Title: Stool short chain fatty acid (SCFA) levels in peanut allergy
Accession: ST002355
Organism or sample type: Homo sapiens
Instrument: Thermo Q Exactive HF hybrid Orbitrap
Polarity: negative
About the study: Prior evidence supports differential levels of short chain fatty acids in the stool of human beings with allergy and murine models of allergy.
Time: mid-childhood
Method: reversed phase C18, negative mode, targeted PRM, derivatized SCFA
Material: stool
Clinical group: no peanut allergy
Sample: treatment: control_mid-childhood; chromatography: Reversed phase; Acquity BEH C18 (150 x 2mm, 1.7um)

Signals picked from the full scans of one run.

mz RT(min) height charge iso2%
174.9966 5.03 7.9e3 - -
242.8875 5.03 7.0e3 - -
235.9906 5.03 2.2e4 - -
298.1050 5.03 6.7e3 - -
210.9498 5.03 5.8e3 - -
255.0266 5.04 9.6e3 - -
273.0173 5.04 9.2e3 - -
291.0079 5.04 9.2e3 - -
377.0959 5.04 8.2e3 - -
154.0139 5.04 7.2e3 - -
179.0346 5.04 5.7e3 - -
221.0043 5.04 5.6e3 - -
428.0931 5.04 2.1e4 - -
314.1001 5.04 1.6e4 - -
301.9348 5.04 6.7e3 - -
222.9062 5.05 7.8e3 - -
235.0037 5.05 6.8e3 - -
218.9343 5.05 5.9e3 - -
291.8751 5.05 6.6e3 - -
191.8674 5.05 6.5e3 - -
357.0848 5.06 2.3e4 - -
174.8284 5.06 8.3e3 - -
308.9168 5.06 6.4e3 - -
246.9366 5.06 6.3e3 - -
174.9291 5.06 6.1e3 - -
207.9841 5.07 9.9e3 - -
263.1042 5.07 7.8e3 - -
327.8600 5.07 7.5e3 - -
233.9108 5.07 6.9e3 - -
236.8875 5.07 6.5e3 - -
255.8821 5.07 6.4e3 - -
235.9625 5.07 6.0e3 - -
273.8849 5.07 5.8e3 - -
235.8635 5.08 1.6e4 - -
229.1447 5.08 9.0e3 - -
233.8564 5.08 7.9e3 - -
235.9904 5.08 2.0e4 - -
160.9148 5.08 5.9e3 - -
161.9350 5.08 5.8e3 - -
249.9642 5.09 6.5e3 - -
446.9069 5.09 7.2e3 - -
252.8839 5.09 6.6e3 - -
220.9500 5.09 5.8e3 - -
336.0845 5.10 6.1e3 - -
319.8101 5.10 5.7e3 - -
168.0021 5.10 7.1e3 - -
185.0274 5.10 7.0e3 - -
255.0265 5.10 6.8e3 - -
239.8874 5.10 6.6e3 - -
199.0471 5.10 5.7e3 - -
228.9942 5.11 7.4e3 - -
299.0165 5.11 6.5e3 - -
254.9901 5.11 6.2e3 - -
160.9821 5.11 6.1e3 - -
187.0972 5.11 6.0e3 - -
312.0845 5.11 8.1e3 - -
344.8226 5.11 6.4e3 - -
359.8533 5.11 5.9e3 - -
235.8617 5.12 2.0e4 - -
332.1008 5.12 7.2e3 - -
200.8806 5.12 5.6e3 - -
231.8715 5.12 5.6e3 - -
174.8285 5.12 6.9e3 - -
358.0900 5.12 1.1e4 - -
323.1004 5.12 6.3e3 - -
276.8799 5.13 5.9e3 - -
316.8495 5.13 5.8e3 - -
186.8923 5.13 5.5e3 - -
256.9556 5.13 5.5e3 - -
175.1162 5.13 1.7e4 - -
207.9842 5.13 1.0e4 - -
223.9022 5.14 2.4e4 - -
188.9073 5.14 8.0e3 - -
167.0205 5.14 6.3e3 - -
308.1372 5.14 5.7e3 - -
263.1533 5.14 9.7e3 - -
152.9777 5.14 7.7e3 - -
301.9349 5.14 5.7e3 - -
252.9970 5.15 6.0e3 - -
191.9311 5.15 5.9e3 - -
257.8572 5.15 5.7e3 - -
207.0662 5.15 8.9e3 - -
212.9108 5.15 8.1e3 - -
257.0059 5.15 5.8e3 - -
256.8224 5.16 8.2e3 - -
166.8940 5.16 7.3e3 - -
265.0792 5.16 6.9e3 - -
273.0173 5.16 6.2e3 - -
327.0782 5.16 1.4e4 - -
206.9885 5.16 6.8e3 - -
221.9501 5.16 6.5e3 - -
165.0551 5.16 5.8e3 - -
210.9403 5.16 5.7e3 - -
218.8678 5.16 5.6e3 - -
323.0348 5.17 1.3e4 - -
236.7592 5.17 1.1e4 - -
389.0256 5.17 1.1e4 - -
362.9761 5.17 9.4e3 - -
223.9181 5.17 9.4e3 - -
215.9049 5.17 6.8e3 - -
475.9894 5.17 2.5e4 - -
365.0043 5.17 1.6e4 - -
360.9785 5.17 1.2e4 - -
221.9210 5.17 1.1e4 - -
363.9655 5.17 9.2e3 - -
406.0066 5.17 8.1e3 - -
396.9545 5.17 7.1e3 - -
378.7794 5.17 7.0e3 - -
369.9987 5.17 7.0e3 - -
361.0562 5.17 2.4e4 - -
393.0375 5.17 2.2e4 - -
235.9909 5.17 2.0e4 - -
377.0723 5.17 1.2e4 - -
207.9842 5.17 1.1e4 - -
467.0420 5.17 7.9e3 - -
383.0288 5.17 7.7e3 - -
377.0599 5.17 7.5e3 - -
174.9967 5.17 7.4e3 - -
159.8862 5.17 6.2e3 - -
361.9678 5.18 2.9e4 - -
234.7617 5.18 2.8e4 - -
397.9730 5.18 1.8e4 - -
219.9232 5.18 1.7e4 - -
402.9972 5.18 9.1e3 - -
367.0434 5.18 8.0e3 - -
320.8649 5.18 7.2e3 - -
285.1714 5.18 6.9e3 - -
199.9361 5.18 5.8e3 - -
387.9443 5.18 1.6e4 - -
254.8925 5.18 1.6e4 - -
348.0569 5.18 1.1e4 - -
389.9414 5.18 9.2e3 - -
398.9521 5.18 8.7e3 - -
319.8102 5.18 6.9e3 - -
363.0046 5.18 6.5e3 - -
287.9132 5.18 6.4e3 - -
265.0860 5.19 1.9e4 - -
354.9759 5.19 8.3e3 - -
308.9986 5.19 7.0e3 - -
295.2052 5.19 6.5e3 - -
222.9063 5.19 6.0e3 - -
179.0346 5.19 5.8e3 - -
420.2741 5.19 8.0e3 - -
200.9330 5.19 6.7e3 - -
348.8600 5.19 6.3e3 - -
283.9298 5.19 6.1e3 - -
169.0501 5.19 6.0e3 - -
272.0353 5.20 1.0e4 - -
256.8901 5.20 1.4e4 - -
172.9575 5.20 6.4e3 - -
258.8876 5.20 6.4e3 - -
252.9964 5.20 5.6e3 - -
263.1565 5.20 1.4e4 - -
191.9312 5.20 6.3e3 - -
240.9031 5.20 5.9e3 - -
252.8839 5.20 5.6e3 - -
155.0456 5.20 5.6e3 - -
173.9441 5.21 9.3e3 - -
174.9966 5.21 7.1e3 - -
357.8582 5.21 5.7e3 - -
235.9903 5.22 2.0e4 - -
207.9841 5.22 9.8e3 - -
218.8674 5.22 6.2e3 - -
266.8512 5.22 6.2e3 - -
231.8635 5.22 5.9e3 - -
254.9901 5.22 5.9e3 - -
239.8874 5.23 6.4e3 - -
218.9343 5.23 5.8e3 - -
273.9238 5.23 6.8e3 - -
252.9966 5.24 6.0e3 - -
314.1001 5.25 1.1e4 - -
428.0932 5.25 6.3e3 - -
191.9313 5.25 7.9e3 - -
256.9555 5.25 6.2e3 - -
309.9140 5.25 5.5e3 - -
410.8133 5.26 7.3e3 - -
259.8828 5.26 7.2e3 - -
186.8923 5.26 5.5e3 - -
195.9274 5.26 6.1e3 - -
228.9941 5.26 5.5e3 - -
350.0769 5.27 1.3e4 - -
206.0571 5.27 1.3e4 - -
359.8534 5.27 6.0e3 - -
285.9274 5.27 5.6e3 - -
207.9842 5.27 9.9e3 - -
168.9805 5.27 7.2e3 - -
212.9108 5.27 6.1e3 - -
272.9253 5.27 6.1e3 - -
186.9337 5.27 5.8e3 - -
231.8715 5.28 7.4e3 - -
186.9140 5.28 6.6e3 - -
168.0021 5.28 6.3e3 - -
222.9062 5.28 6.9e3 - -
191.9303 5.28 5.6e3 - -
240.8710 5.28 5.5e3 - -
294.1103 5.29 9.6e3 - -
194.9056 5.29 7.6e3 - -
215.9049 5.29 5.8e3 - -
282.0737 5.29 1.9e4 - -
235.8635 5.29 1.6e4 - -
